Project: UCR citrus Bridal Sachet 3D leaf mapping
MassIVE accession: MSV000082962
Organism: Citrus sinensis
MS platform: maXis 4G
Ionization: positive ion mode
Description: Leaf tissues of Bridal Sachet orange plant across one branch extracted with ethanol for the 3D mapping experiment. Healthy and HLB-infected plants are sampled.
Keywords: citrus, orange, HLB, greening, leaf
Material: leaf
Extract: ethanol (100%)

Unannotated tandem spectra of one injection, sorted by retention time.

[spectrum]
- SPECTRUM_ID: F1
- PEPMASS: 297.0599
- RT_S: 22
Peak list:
105.033;100,106.048;7,116.072;10,123.047;12,163.064;10,173.055;7,195.004;7,202.060;7,206.024;8,216.035;7,
222.148;7,231.051;11,247.059;8,251.047;12,261.982;7,277.885;7,293.031;6,293.161;6

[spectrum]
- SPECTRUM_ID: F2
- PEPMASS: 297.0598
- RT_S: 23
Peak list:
89.020;5,100.045;5,101.022;6,105.033;100,106.035;12,124.990;5,138.093;6,169.022;5,175.117;6,176.121;5,
177.061;12,202.977;6,214.063;5,229.048;5,251.052;11,268.098;5,279.056;10,297.062;37

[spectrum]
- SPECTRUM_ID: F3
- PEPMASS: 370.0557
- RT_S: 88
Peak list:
109.101;10,117.037;13,118.039;8,129.020;7,142.086;6,145.024;42,147.038;13,148.047;7,149.055;14,160.993;8,
175.036;7,177.011;6,177.053;100,178.060;18,183.009;8,197.009;6,208.996;6,231.049;7

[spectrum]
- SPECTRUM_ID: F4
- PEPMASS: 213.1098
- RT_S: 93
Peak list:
177.053;10,194.052;14,197.017;9,213.111;100

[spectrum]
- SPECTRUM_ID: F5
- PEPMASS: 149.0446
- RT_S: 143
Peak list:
89.062;19,116.971;15,130.062;20,133.014;24,134.013;11,149.041;100

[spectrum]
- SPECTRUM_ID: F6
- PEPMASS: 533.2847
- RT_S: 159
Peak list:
121.107;3,129.053;5,137.097;3,137.135;3,146.063;5,160.079;17,165.071;3,177.054;8,206.043;3,207.063;5,
208.067;7,220.095;4,235.990;3,254.076;3,287.043;3,303.085;5,345.103;3,533.286;100

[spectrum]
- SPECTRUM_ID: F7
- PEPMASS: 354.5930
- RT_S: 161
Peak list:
107.051;13,129.053;15,177.052;26,253.052;23,257.022;16,260.040;17,261.048;19,271.056;14,292.001;12,303.086;44,
304.090;31,325.076;28,327.087;17,333.062;24,334.075;51,335.108;14,343.081;100,344.085;19

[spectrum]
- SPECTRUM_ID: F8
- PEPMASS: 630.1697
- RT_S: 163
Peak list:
129.052;6,147.065;5,153.017;14,177.054;6,301.071;6,303.085;100,304.089;18,331.102;5,431.133;9,447.126;6,
449.144;40,450.147;6,465.137;24,466.140;7,476.119;30,477.126;7,611.197;16,630.170;28

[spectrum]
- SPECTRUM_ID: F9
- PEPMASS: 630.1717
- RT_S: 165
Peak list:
85.027;10,129.053;9,147.064;14,153.015;10,177.053;9,303.085;100,304.089;16,331.101;6,395.065;7,431.133;10,
449.145;37,450.147;11,465.136;30,466.143;7,476.115;29,611.199;9,612.202;6,630.169;37

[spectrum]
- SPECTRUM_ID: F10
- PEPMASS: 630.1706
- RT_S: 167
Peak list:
85.027;10,129.051;9,153.018;31,177.054;16,179.033;6,219.020;9,301.068;11,303.086;100,304.090;31,377.055;14,
395.063;10,431.130;13,449.146;21,465.138;23,466.135;9,476.114;20,611.205;13,630.167;34

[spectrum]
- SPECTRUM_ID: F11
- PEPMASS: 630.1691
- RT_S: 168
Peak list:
85.028;15,129.054;17,153.019;18,177.053;12,286.050;14,301.072;22,303.086;100,304.091;12,305.088;8,378.022;7,
395.069;12,449.139;26,449.174;7,463.138;7,465.137;29,476.115;8,611.199;12,630.172;19

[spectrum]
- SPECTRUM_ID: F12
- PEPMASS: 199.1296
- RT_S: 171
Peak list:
89.942;7,95.080;8,141.093;7,146.955;7,159.955;5,176.012;6,181.120;18,183.145;16,199.131;100

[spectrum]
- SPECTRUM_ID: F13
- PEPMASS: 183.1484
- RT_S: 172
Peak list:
117.069;12,141.959;7,142.997;5,156.102;12,156.140;100,159.968;25,177.978;8,178.998;8

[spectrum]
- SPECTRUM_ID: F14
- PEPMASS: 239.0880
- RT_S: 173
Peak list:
121.100;6,168.019;9,176.137;11,177.006;7,183.048;10,239.090;100

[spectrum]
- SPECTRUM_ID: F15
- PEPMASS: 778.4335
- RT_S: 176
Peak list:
130.062;4,157.120;3,177.053;12,178.058;5,237.125;3,248.101;4,334.183;6,351.208;4,352.165;4,520.261;5,
582.360;3,690.369;5,750.444;10,761.383;5,761.428;5,775.235;3,775.316;3,778.433;100

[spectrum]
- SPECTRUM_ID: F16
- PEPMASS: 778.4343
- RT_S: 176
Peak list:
175.090;3,177.052;9,195.126;5,207.065;3,209.162;3,224.047;3,237.132;8,244.103;5,265.135;4,306.188;6,
391.215;4,480.227;5,520.261;4,707.162;3,707.402;4,750.442;7,761.406;4,778.436;100

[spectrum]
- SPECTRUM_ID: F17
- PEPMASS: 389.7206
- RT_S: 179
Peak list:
167.096;3,183.106;3,193.038;4,207.097;4,221.137;3,307.180;3,327.097;3,340.206;20,340.704;3,354.204;9,
354.701;4,355.213;3,362.062;3,375.103;4,375.720;13,380.210;4,387.234;5,389.720;100

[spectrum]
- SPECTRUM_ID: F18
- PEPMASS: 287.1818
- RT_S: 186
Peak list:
127.034;5,146.914;4,154.039;3,170.965;4,177.055;10,178.056;4,187.044;3,222.051;3,225.035;4,229.043;4,
229.113;4,235.011;3,241.044;4,253.059;3,255.130;4,271.999;3,277.059;3,287.181;100

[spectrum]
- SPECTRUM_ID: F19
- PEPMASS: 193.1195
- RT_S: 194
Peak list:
132.003;7,135.034;4,143.049;4,149.058;5,157.087;5,171.024;5,175.036;6,175.141;5,176.054;7,177.049;14,
181.083;8,183.080;5,193.122;100

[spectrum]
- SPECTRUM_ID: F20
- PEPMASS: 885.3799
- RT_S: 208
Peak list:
134.053;7,146.057;25,157.093;12,185.093;7,187.083;6,248.097;6,259.068;6,260.101;8,261.111;6,284.136;8,
330.143;9,348.057;6,356.192;5,398.129;6,404.175;6,421.151;5,799.359;6,885.378;100

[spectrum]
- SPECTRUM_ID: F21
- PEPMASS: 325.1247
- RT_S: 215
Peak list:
163.072;4,177.053;3,202.983;2,253.123;2,254.128;2,267.172;3,275.119;3,292.137;2,306.137;3,307.172;3,
314.113;3,316.154;4,318.137;2,318.394;4,318.728;2,323.029;4,323.147;7,325.124;100

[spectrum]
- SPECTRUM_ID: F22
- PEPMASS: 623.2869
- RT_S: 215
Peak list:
121.066;10,123.086;9,147.114;20,157.103;11,171.115;12,197.981;10,207.070;12,207.141;15,217.082;9,247.935;10,
277.245;12,281.171;100,282.177;40,299.183;82,341.286;11,363.084;12,379.211;11,435.206;10

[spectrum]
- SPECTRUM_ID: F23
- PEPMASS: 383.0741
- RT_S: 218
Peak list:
97.023;9,101.089;10,105.031;100,106.035;13,117.082;9,150.066;6,166.080;7,175.094;7,175.136;13,306.095;11,
310.110;7,346.102;7,353.176;9,358.099;7,365.154;8,367.265;95,368.267;17,383.072;68

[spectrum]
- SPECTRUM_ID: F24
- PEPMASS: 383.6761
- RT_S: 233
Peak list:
136.074;4,175.062;5,195.124;4,244.129;3,266.977;4,298.134;5,304.145;3,313.134;4,318.128;4,331.157;4,
354.670;6,355.990;5,360.672;8,361.661;6,368.667;9,369.674;13,374.669;12,383.676;100

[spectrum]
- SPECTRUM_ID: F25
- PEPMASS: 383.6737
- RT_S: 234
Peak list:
97.048;4,130.059;7,192.065;3,211.053;3,218.088;4,218.109;3,237.089;3,258.125;7,298.139;5,313.139;3,
352.666;3,360.675;6,361.175;3,368.670;7,369.168;6,374.671;12,375.177;3,383.673;100

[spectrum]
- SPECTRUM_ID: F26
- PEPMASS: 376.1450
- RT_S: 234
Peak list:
130.064;29,177.058;5,193.094;4,207.047;7,225.087;4,228.065;4,231.028;4,242.092;4,297.090;4,302.036;4,
302.064;4,313.141;5,314.108;5,320.101;4,345.123;4,348.135;5,370.202;4,376.147;100

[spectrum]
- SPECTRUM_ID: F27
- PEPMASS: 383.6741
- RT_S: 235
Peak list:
120.079;7,130.066;17,175.086;7,217.029;7,260.092;6,261.121;7,298.133;8,311.147;7,313.139;11,352.663;7,
354.681;13,361.158;8,361.671;9,368.666;21,369.093;7,369.675;12,374.669;31,383.672;100

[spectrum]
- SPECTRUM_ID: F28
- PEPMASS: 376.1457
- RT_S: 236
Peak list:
130.064;38,131.063;6,132.059;4,170.061;6,195.032;4,199.040;4,219.075;4,252.058;3,265.049;3,329.122;3,
339.669;3,341.129;4,347.116;4,357.143;4,367.143;4,368.155;3,370.676;4,376.147;100

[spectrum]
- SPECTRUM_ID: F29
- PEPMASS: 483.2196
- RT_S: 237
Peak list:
116.065;6,133.108;10,168.998;4,177.052;5,210.100;6,216.179;5,224.061;7,233.189;5,243.149;5,245.060;5,
247.139;7,265.098;5,282.176;5,386.665;11,464.317;4,481.241;5,481.269;12,483.221;100

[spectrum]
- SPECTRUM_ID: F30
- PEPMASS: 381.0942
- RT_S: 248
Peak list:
90.948;11,92.025;13,135.076;5,147.040;7,215.096;12,230.046;10,253.073;12,276.061;8,287.076;14,296.994;5,
323.049;9,381.097;100

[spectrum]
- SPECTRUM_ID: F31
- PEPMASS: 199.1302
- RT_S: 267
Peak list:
81.028;70,111.042;54,128.955;13,139.001;12,139.076;100,141.088;15,149.009;13,151.074;16,159.023;16,163.160;16,
172.969;13,174.044;11,175.981;13,181.116;13,185.101;17,194.110;16,195.095;16,199.130;23

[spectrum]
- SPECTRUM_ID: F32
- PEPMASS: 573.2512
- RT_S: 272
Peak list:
121.063;6,132.925;6,185.011;6,185.082;7,237.879;8,263.139;5,360.101;7,380.825;6,389.089;5,394.996;6,
395.108;13,406.906;7,424.992;6,453.278;6,476.557;6,526.505;6,570.290;11,573.254;100

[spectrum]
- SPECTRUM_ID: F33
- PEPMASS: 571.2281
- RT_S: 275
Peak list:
99.043;1,117.068;5,127.038;3,131.081;1,144.093;1,147.054;4,159.115;17,160.119;2,169.100;1,177.128;7,
201.127;1,305.163;2,306.161;2,323.175;20,324.177;3,527.245;1,569.297;2,571.228;100

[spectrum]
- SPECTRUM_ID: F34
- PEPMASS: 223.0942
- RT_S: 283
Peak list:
87.043;7,113.053;7,162.988;9,164.167;12,168.977;9,169.088;7,170.983;8,175.149;7,178.129;7,180.075;8,
183.024;10,184.062;9,189.995;8,201.028;7,203.112;8,204.089;11,217.009;9,223.092;100

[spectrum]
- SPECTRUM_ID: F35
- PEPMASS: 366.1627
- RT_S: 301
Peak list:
156.034;11,162.950;12,179.076;13,199.136;9,204.111;12,219.051;12,231.082;12,234.991;10,260.951;13,277.214;14,
284.115;9,309.088;14,318.848;12,341.015;13,349.232;15,357.153;100,357.663;48,358.156;34

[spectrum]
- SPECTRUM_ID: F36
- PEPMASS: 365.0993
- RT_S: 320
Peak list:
149.020;28,177.010;21,243.124;24,260.952;28,285.222;30,291.098;15,335.049;100,336.049;23,343.104;32,344.132;30,
347.005;26,349.065;27,349.264;22,350.064;28,351.276;15,358.170;49

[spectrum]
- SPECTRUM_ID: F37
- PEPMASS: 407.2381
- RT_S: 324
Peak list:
145.032;1,166.098;2,268.151;1,296.706;1,299.065;1,359.111;2,362.129;2,370.252;2,371.223;2,371.285;2,
373.263;2,374.089;2,398.187;2,400.251;2,403.118;1,403.484;2,405.146;5,407.242;100

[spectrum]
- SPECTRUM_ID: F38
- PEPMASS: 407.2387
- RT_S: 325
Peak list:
121.028;12,265.066;6,265.103;6,270.182;10,272.967;8,285.179;8,315.057;7,328.062;8,331.155;7,394.840;7,
407.238;100

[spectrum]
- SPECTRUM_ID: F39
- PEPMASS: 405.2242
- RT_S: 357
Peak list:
93.058;4,134.088;5,171.073;8,223.062;5,302.083;5,328.951;4,329.069;13,332.058;5,349.004;4,357.072;4,
358.062;6,358.190;7,375.064;8,391.095;6,403.134;4,403.157;5,403.183;4,405.222;100

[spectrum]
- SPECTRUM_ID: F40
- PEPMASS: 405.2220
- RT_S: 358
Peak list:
76.017;2,167.023;2,175.084;2,211.129;2,223.165;2,241.047;2,269.063;2,317.016;2,332.049;2,347.079;7,
349.101;2,357.055;3,362.004;3,373.126;2,375.071;4,389.073;2,403.138;7,405.223;100

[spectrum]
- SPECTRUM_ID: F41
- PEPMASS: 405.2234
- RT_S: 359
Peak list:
191.070;14,298.032;10,315.013;13,316.022;19,332.002;15,332.049;48,332.120;14,341.235;11,347.078;55,351.254;14,
357.053;39,358.060;13,372.050;14,375.070;73,390.102;20,392.094;18,403.147;12,405.227;100

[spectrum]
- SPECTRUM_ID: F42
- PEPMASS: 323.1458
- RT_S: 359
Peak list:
159.137;5,168.964;7,173.103;7,227.872;4,246.989;3,265.075;3,265.175;4,273.181;3,321.152;4,323.146;100

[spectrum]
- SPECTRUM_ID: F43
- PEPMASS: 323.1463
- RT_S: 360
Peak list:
127.074;3,145.110;8,151.011;5,205.111;11,216.973;5,243.171;5,265.209;4,269.974;8,278.963;8,281.905;10,
323.145;100

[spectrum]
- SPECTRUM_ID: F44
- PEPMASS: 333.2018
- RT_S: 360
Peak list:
83.083;5,101.059;10,149.014;3,149.058;12,157.124;4,177.006;3,201.940;3,213.145;3,218.127;4,221.114;3,
259.109;4,275.202;4,286.001;3,287.260;3,287.957;3,305.929;3,331.222;6,333.204;100

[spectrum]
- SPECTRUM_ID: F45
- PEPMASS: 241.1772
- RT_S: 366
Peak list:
81.030;100,97.064;13,109.055;14,139.073;51,140.074;17,142.057;18,142.077;12,149.010;13,149.132;11,153.088;60,
183.133;41,198.092;12,198.976;13,204.031;12,207.054;11,211.029;15,225.050;17,241.179;42

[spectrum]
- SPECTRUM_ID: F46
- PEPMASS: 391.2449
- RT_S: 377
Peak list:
149.055;6,189.027;9,193.001;8,260.969;8,281.115;6,299.093;17,301.149;6,321.167;8,327.882;7,332.089;9,
346.114;8,356.087;10,357.081;6,359.074;7,372.221;7,389.113;23,389.143;9,391.247;100

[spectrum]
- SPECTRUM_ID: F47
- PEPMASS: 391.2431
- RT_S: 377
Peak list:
179.008;3,179.068;3,197.076;3,218.124;2,285.070;2,294.721;2,294.906;3,297.072;4,298.054;4,323.147;2,
328.950;3,339.082;2,342.072;3,359.074;7,371.116;4,388.088;2,389.122;20,391.246;100

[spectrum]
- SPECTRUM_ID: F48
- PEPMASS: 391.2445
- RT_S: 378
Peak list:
239.022;4,245.079;3,264.069;2,273.125;2,301.216;3,307.144;2,312.963;2,317.036;2,327.084;3,330.081;2,
356.079;2,362.079;2,374.194;3,377.165;2,383.121;2,389.125;13,389.288;2,391.245;100

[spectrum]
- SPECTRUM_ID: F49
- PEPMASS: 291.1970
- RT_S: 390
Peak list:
107.084;59,135.080;64,155.000;49,159.037;74,168.054;44,175.071;90,207.135;69,218.911;56,223.141;77,224.138;100,
227.080;72,255.011;49,255.189;46,257.189;69,273.163;67,275.037;51,275.199;51,279.078;79

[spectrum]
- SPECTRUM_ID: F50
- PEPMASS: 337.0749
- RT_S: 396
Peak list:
169.021;8,208.033;8,215.022;7,227.050;7,277.142;8,295.980;7,300.020;9,302.070;6,313.095;7,335.227;8,
337.074;100

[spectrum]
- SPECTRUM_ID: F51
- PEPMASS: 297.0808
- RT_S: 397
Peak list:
193.948;37,199.059;37,211.008;45,223.025;59,225.046;33,227.023;53,241.022;73,248.983;41,265.015;86,277.194;41,
281.046;100,282.999;45,283.036;67,284.026;29

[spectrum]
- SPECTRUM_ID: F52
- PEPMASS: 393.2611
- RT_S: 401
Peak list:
184.940;12,190.106;12,245.147;8,264.217;11,308.971;11,345.245;5,356.192;14,374.265;8,391.246;15,393.259;100

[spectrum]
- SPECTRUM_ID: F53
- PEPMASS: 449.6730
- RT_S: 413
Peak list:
76.033;9,102.059;10,130.050;25,133.087;16,163.112;11,177.113;11,231.083;10,273.107;10,282.115;13,312.916;13,
373.115;9,385.151;10,405.124;10,416.294;9,421.282;11,441.150;9,443.309;16,449.678;100

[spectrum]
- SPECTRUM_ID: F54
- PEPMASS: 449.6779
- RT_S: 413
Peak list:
76.037;20,84.044;8,130.047;12,131.052;11,221.145;7,251.113;10,325.136;9,343.970;6,397.887;6,409.060;6,
411.213;6,415.199;7,421.914;6,441.166;14,441.671;8,442.162;12,442.821;8,449.675;100

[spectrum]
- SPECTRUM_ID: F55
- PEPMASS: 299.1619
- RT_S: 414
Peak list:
131.002;7,132.987;6,149.093;6,153.090;5,177.170;8,203.021;5,214.911;7,243.103;5,256.089;10,256.243;8,
265.985;7,272.020;7,277.142;9,282.054;6,287.039;7,294.066;9,297.186;6,299.164;100

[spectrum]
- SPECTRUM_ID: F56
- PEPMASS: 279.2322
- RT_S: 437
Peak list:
81.068;13,95.085;19,109.098;19,109.116;18,121.022;12,123.116;28,137.131;26,138.135;11,173.137;13,180.017;18,
195.134;19,197.027;15,225.984;11,258.029;14,260.916;10,261.062;12,277.220;12,279.234;100

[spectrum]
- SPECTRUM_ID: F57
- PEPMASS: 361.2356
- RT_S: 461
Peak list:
135.044;4,154.056;2,211.132;4,239.949;4,249.105;3,266.945;3,301.065;4,339.270;5,341.108;7,361.236;100

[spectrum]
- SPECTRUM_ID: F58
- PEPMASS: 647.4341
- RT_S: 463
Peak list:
89.063;32,119.044;12,133.085;31,163.113;13,175.091;15,177.109;24,178.103;16,209.120;14,233.188;33,277.210;22,
321.237;22,418.190;15,535.317;32,543.377;13,556.987;15,557.046;14,644.136;17,647.441;100

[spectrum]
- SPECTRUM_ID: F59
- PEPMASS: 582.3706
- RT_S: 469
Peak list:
149.132;3,171.062;2,186.095;3,197.105;3,200.095;2,215.089;2,227.122;2,243.124;2,244.125;3,287.147;3,
304.190;4,318.693;3,331.165;3,353.023;3,359.928;5,370.865;2,475.226;2,582.369;100

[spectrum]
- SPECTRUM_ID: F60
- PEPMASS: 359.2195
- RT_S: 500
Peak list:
119.067;8,147.128;7,161.138;10,232.967;9,288.947;6,349.273;6,349.298;8,359.222;100

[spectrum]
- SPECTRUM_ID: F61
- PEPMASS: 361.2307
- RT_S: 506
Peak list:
164.990;66,194.865;72,285.149;62,314.964;100,317.840;69,341.226;41

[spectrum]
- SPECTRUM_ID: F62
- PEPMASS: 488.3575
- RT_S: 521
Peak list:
113.125;6,121.063;23,131.005;6,133.085;46,165.091;22,209.115;8,216.914;8,233.193;14,241.064;6,253.147;10,
277.214;21,278.220;6,331.100;7,359.205;27,464.256;7,471.328;76,472.333;14,488.363;100

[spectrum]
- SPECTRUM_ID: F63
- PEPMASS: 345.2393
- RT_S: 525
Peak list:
180.994;5,184.076;9,240.227;4,277.951;5,286.077;6,293.203;7,299.144;5,306.254;9,313.065;5,329.145;7,
343.194;14,343.693;8,345.239;100

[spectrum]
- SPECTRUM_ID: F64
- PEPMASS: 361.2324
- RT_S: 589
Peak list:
140.980;10,198.897;5,216.917;10,249.104;8,254.136;11,255.178;9,325.187;9,355.005;7,359.345;7,361.234;100

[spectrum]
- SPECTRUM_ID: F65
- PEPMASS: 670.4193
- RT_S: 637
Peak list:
122.064;3,127.034;3,186.082;3,202.079;4,215.082;3,232.090;3,271.148;5,331.173;3,347.177;3,557.291;4,
597.335;4,614.350;3,632.351;3,649.462;3,650.403;3,666.472;3,667.468;6,670.419;100

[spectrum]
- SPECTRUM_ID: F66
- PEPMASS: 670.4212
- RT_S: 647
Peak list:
125.056;2,163.104;3,183.095;3,199.092;3,235.034;2,243.123;4,246.110;3,277.215;2,303.144;2,316.175;2,
419.218;3,420.208;3,435.224;3,480.376;2,541.711;2,666.483;4,667.473;3,670.419;100

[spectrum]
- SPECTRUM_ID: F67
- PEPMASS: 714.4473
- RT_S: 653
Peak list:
89.059;3,133.075;3,171.055;3,199.091;5,223.138;3,227.125;3,243.118;4,244.126;3,306.147;3,435.212;6,
479.244;5,543.113;3,601.318;4,641.343;3,694.460;3,710.494;3,711.512;4,714.446;100

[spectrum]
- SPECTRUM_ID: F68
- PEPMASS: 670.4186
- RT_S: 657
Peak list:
133.085;3,171.065;3,232.093;3,233.188;3,243.119;4,259.123;2,287.142;3,361.111;2,391.198;3,419.220;3,
435.227;3,463.251;3,478.280;3,500.281;4,597.315;3,667.488;6,668.869;2,670.419;100

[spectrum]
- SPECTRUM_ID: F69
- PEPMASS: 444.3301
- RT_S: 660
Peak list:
121.063;48,122.075;8,133.086;18,150.065;9,157.125;10,165.086;20,199.100;9,230.990;8,233.189;36,235.013;7,
271.156;15,277.221;16,279.203;8,279.217;10,315.178;94,316.177;32,427.303;100,428.305;45

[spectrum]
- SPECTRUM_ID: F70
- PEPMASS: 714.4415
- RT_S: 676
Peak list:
171.062;2,172.072;2,199.096;3,227.151;2,243.119;2,257.137;2,287.147;3,331.172;4,375.200;4,391.197;3,
465.243;2,479.234;2,601.334;2,641.373;3,689.408;2,710.489;8,711.499;5,714.445;100

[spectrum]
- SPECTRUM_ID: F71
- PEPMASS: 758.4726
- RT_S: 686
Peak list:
133.084;3,155.071;3,171.055;3,232.087;3,259.111;3,299.074;2,347.164;3,375.203;3,419.221;6,507.270;5,
523.269;3,685.330;2,685.376;4,685.600;2,737.481;3,754.536;5,755.512;5,758.473;100

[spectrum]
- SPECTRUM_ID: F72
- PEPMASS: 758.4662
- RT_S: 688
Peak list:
215.084;5,227.126;5,271.151;9,277.213;4,287.147;4,303.140;5,375.201;4,420.224;6,435.218;9,507.236;6,
625.410;3,685.384;5,725.818;3,730.259;4,742.731;3,754.525;6,755.520;5,758.472;100

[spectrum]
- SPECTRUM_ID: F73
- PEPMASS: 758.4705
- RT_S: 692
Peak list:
155.066;3,200.097;2,214.117;4,216.106;2,243.123;4,259.114;4,271.149;2,289.131;2,375.207;2,419.230;3,
507.273;4,625.397;4,685.375;7,724.330;3,738.485;3,754.523;7,755.522;5,758.472;100

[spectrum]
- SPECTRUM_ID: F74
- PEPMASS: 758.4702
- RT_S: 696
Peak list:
171.040;2,199.090;3,215.082;3,218.072;3,257.125;3,315.177;2,331.168;3,384.769;2,391.188;4,435.222;4,
507.268;4,574.511;3,614.319;2,686.376;3,737.489;3,754.532;15,755.534;3,758.468;100
